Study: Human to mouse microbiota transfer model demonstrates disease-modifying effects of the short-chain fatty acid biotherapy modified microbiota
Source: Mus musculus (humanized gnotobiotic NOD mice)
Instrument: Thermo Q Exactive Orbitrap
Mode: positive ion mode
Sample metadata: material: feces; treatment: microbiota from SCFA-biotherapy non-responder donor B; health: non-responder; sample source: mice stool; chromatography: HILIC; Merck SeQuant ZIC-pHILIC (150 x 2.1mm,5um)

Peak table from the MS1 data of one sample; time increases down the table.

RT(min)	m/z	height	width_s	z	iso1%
4.61	336.145	1.1e6	8	-	-
4.63	621.313	3.8e6	36	-	-
4.63	377.290	2.5e6	13	-	-
4.63	477.273	1.6e6	24	-	-
4.63	379.306	1.5e6	17	-	-
4.63	586.342	1.3e6	36	-	-
4.63	350.124	1.2e6	13	-	-
4.63	338.208	1.1e6	42	-	-
4.63	274.275	1.1e6	19	-	-
4.63	444.331	1.1e6	16	-	-
4.63	434.182	1.0e6	14	-	-
4.64	430.317	4.9e6	13	1	32
4.64	400.140	3.8e6	5	1	22
4.64	429.239	2.9e6	10	-	-
4.64	306.134	2.6e6	16	-	-
4.64	393.227	2.0e6	35	-	-
4.64	272.113	1.7e6	6	-	-
4.64	429.270	1.7e6	14	-	-
4.64	334.130	1.3e6	14	-	-
4.64	379.211	1.2e6	9	-	-
4.66	239.150	4.3e6	6	-	-
4.66	256.176	3.1e6	5	-	-
4.66	444.296	2.6e6	18	1	43
4.66	450.176	2.5e6	8	-	-
4.66	448.282	2.4e6	15	-	-
4.66	361.216	1.6e6	7	-	-
4.66	402.285	1.5e6	6	-	-
4.66	599.403	1.2e6	4	-	-
4.66	571.307	1.2e6	8	-	-
4.66	420.166	1.1e6	22	-	-
4.66	390.286	1.0e6	19	-	-
4.67	428.301	5.3e6	10	1	30
4.67	603.303	2.1e6	38	-	-
4.67	472.326	1.7e6	5	-	-
4.67	395.300	1.4e6	5	-	-
4.67	338.124	1.3e6	9	-	-
4.69	460.292	4.1e6	5	1	21
4.69	545.292	2.7e6	5	1	36
4.69	436.270	2.5e6	7	-	-
4.69	446.276	2.3e6	8	-	-
4.69	450.297	2.2e6	5	-	-
4.69	510.328	2.1e6	8	-	-
4.69	373.244	1.6e6	5	-	-
4.69	622.316	1.5e6	46	-	-
4.69	400.270	1.5e6	7	-	-
4.69	329.232	1.5e6	9	-	-
4.69	607.316	1.5e6	14	1	55
4.69	439.257	1.4e6	8	-	-
4.69	849.435	1.3e6	8	-	-
4.69	584.367	1.1e6	8	-	-
4.69	699.342	1.1e6	7	-	-
4.69	426.291	1.0e6	8	-	-
4.70	466.293	3.8e6	5	-	-
4.70	541.267	3.7e6	6	1	55
4.70	484.303	2.9e6	5	-	-
4.70	434.256	2.9e6	6	1	29
4.70	547.311	2.3e6	5	-	-
4.70	411.238	2.2e6	47	-	-
4.70	378.249	1.8e6	5	-	-
4.70	609.329	1.6e6	6	-	-
4.70	292.213	1.6e6	8	-	-
4.70	349.259	1.5e6	8	-	-
4.70	395.243	1.5e6	22	-	-
4.70	672.384	1.3e6	5	-	-
4.70	403.255	1.2e6	7	-	-
4.70	333.156	1.2e6	7	-	-
4.70	414.252	1.0e6	6	-	-
4.72	549.293	4.6e6	7	-	-
4.72	347.243	2.8e6	6	-	-
4.72	363.257	2.0e6	8	-	-
4.72	605.339	1.3e6	5	-	-
4.72	407.236	1.3e6	9	-	-
4.72	496.305	1.2e6	5	-	-
4.72	604.307	1.1e6	33	-	-
4.72	450.252	1.0e6	6	-	-
4.79	342.155	1.1e6	9	-	-
4.82	374.328	2.3e6	11	-	-
4.84	441.373	3.0e6	11	-	-
4.84	341.170	2.7e6	94	-	-
4.84	457.369	2.6e6	10	-	-
4.84	455.353	2.2e6	10	-	-
4.84	534.343	1.1e6	13	-	-
4.86	424.307	2.9e6	13	1	33
4.86	357.280	2.6e6	12	-	-
4.86	423.275	1.8e6	8	-	-
4.86	330.240	1.7e6	11	-	-
4.86	487.343	1.2e6	11	-	-
4.86	376.188	1.1e6	27	-	-
4.86	429.374	1.0e6	10	-	-
4.87	373.276	1.7e6	9	-	-
4.87	324.217	1.6e6	10	-	-
4.87	417.203	1.4e6	42	-	-
4.87	431.280	1.4e6	18	-	-
4.87	504.370	1.3e6	10	-	-
4.87	478.266	1.2e6	8	-	-
4.87	584.366	1.1e6	6	-	-
4.89	374.245	2.2e6	8	-	-
4.89	367.210	1.6e6	7	-	-
4.89	297.128	1.2e6	15	-	-
4.89	387.259	1.1e6	10	-	-
4.90	316.224	3.5e6	10	-	-
4.90	366.203	2.3e6	16	-	-
4.90	346.234	1.5e6	8	-	-
4.90	373.199	1.5e6	55	-	-
4.90	355.265	1.4e6	19	-	-
4.92	466.292	2.6e6	7	-	-
4.92	434.257	2.0e6	7	-	-
4.92	350.174	1.7e6	18	-	-
4.92	388.187	1.6e6	15	-	-
4.92	399.261	1.5e6	10	-	-
4.92	255.160	1.4e6	18	-	-
4.92	285.182	1.3e6	11	-	-
4.92	380.218	1.3e6	15	-	-
4.92	328.188	1.2e6	15	-	-
4.92	221.154	1.1e6	14	-	-
4.93	541.268	4.2e6	6	-	-
4.93	484.304	3.7e6	6	-	-
4.93	347.243	3.3e6	7	-	-
4.93	311.223	3.3e6	7	-	-
4.93	327.217	2.8e6	10	-	-
4.93	338.173	2.4e6	6	-	-
4.93	325.201	2.1e6	8	-	-
4.93	324.193	2.1e6	5	-	-
4.93	362.173	2.1e6	9	-	-
4.93	469.310	1.9e6	9	-	-
4.93	251.165	1.9e6	7	-	-
4.93	364.189	1.8e6	16	-	-
4.93	349.260	1.8e6	8	-	-
4.93	587.332	1.7e6	8	-	-
4.93	496.305	1.6e6	6	-	-
4.93	415.219	1.6e6	8	-	-
4.93	329.171	1.4e6	28	-	-
4.93	369.227	1.4e6	25	-	-
4.93	403.255	1.3e6	9	-	-
4.93	239.165	1.3e6	9	-	-
4.93	382.245	1.3e6	7	-	-
4.93	86.097	1.3e6	26	-	-
4.93	307.191	1.2e6	13	-	-
4.93	354.203	1.2e6	12	-	-
4.93	293.150	1.2e6	37	-	-
4.93	407.183	1.2e6	40	-	-
4.93	219.139	1.2e6	15	-	-
4.93	453.236	1.2e6	82	-	-
4.93	299.161	1.2e6	25	-	-
4.93	361.177	1.1e6	11	-	-
4.93	501.304	1.1e6	4	-	-
4.93	367.187	1.1e6	24	-	-
4.93	348.157	1.1e6	5	-	-
4.93	444.286	1.0e6	4	-	-
4.93	376.232	1.0e6	11	-	-
4.95	425.238	4.9e6	5	-	-
4.95	542.271	4.4e6	5	1	42
4.95	291.196	4.0e6	8	-	-
4.95	344.183	3.9e6	10	-	-
4.95	395.182	3.8e6	14	-	-
4.95	364.270	3.3e6	5	1	20
4.95	328.224	2.9e6	7	-	-
4.95	336.193	2.9e6	12	-	-
4.95	292.213	2.7e6	7	-	-
4.95	300.203	2.6e6	9	-	-
4.95	227.128	2.6e6	5	-	-
4.95	334.178	2.5e6	7	-	-
4.95	333.158	2.2e6	9	-	-
4.95	337.177	2.2e6	16	-	-
4.95	444.259	2.1e6	13	-	-
4.95	456.283	2.1e6	4	-	-
4.95	402.249	2.0e6	26	-	-
4.95	379.211	1.8e6	8	-	-
4.95	342.203	1.6e6	8	-	-
4.95	345.228	1.6e6	14	-	-
4.95	322.177	1.6e6	15	-	-
4.95	397.198	1.6e6	10	-	-
4.95	271.166	1.5e6	15	-	-
4.95	289.178	1.5e6	30	-	-
4.95	522.248	1.5e6	15	-	-
4.95	605.340	1.4e6	11	-	-
4.95	325.177	1.4e6	12	-	-
4.95	410.165	1.4e6	4	-	-
4.95	424.207	1.4e6	17	-	-
4.95	479.250	1.4e6	9	-	-
4.95	307.167	1.4e6	15	-	-
4.95	351.192	1.4e6	20	-	-
4.95	319.166	1.3e6	18	-	-
4.95	430.269	1.3e6	6	-	-
4.95	404.264	1.3e6	33	-	-
4.95	524.263	1.3e6	11	-	-
4.95	244.202	1.2e6	17	-	-
4.95	433.268	1.2e6	5	-	-
4.95	407.233	1.2e6	7	-	-
4.95	488.266	1.2e6	18	-	-
4.95	257.175	1.1e6	15	-	-
4.95	245.139	1.1e6	18	-	-
4.95	348.194	1.1e6	9	-	-
4.95	317.172	1.1e6	11	-	-
4.95	385.221	1.1e6	19	-	-
4.96	332.183	4.1e6	12	-	-
4.96	467.251	3.7e6	10	-	-
4.96	378.249	2.6e6	9	-	-
4.96	556.300	2.3e6	7	-	-
4.96	362.218	2.0e6	16	-	-
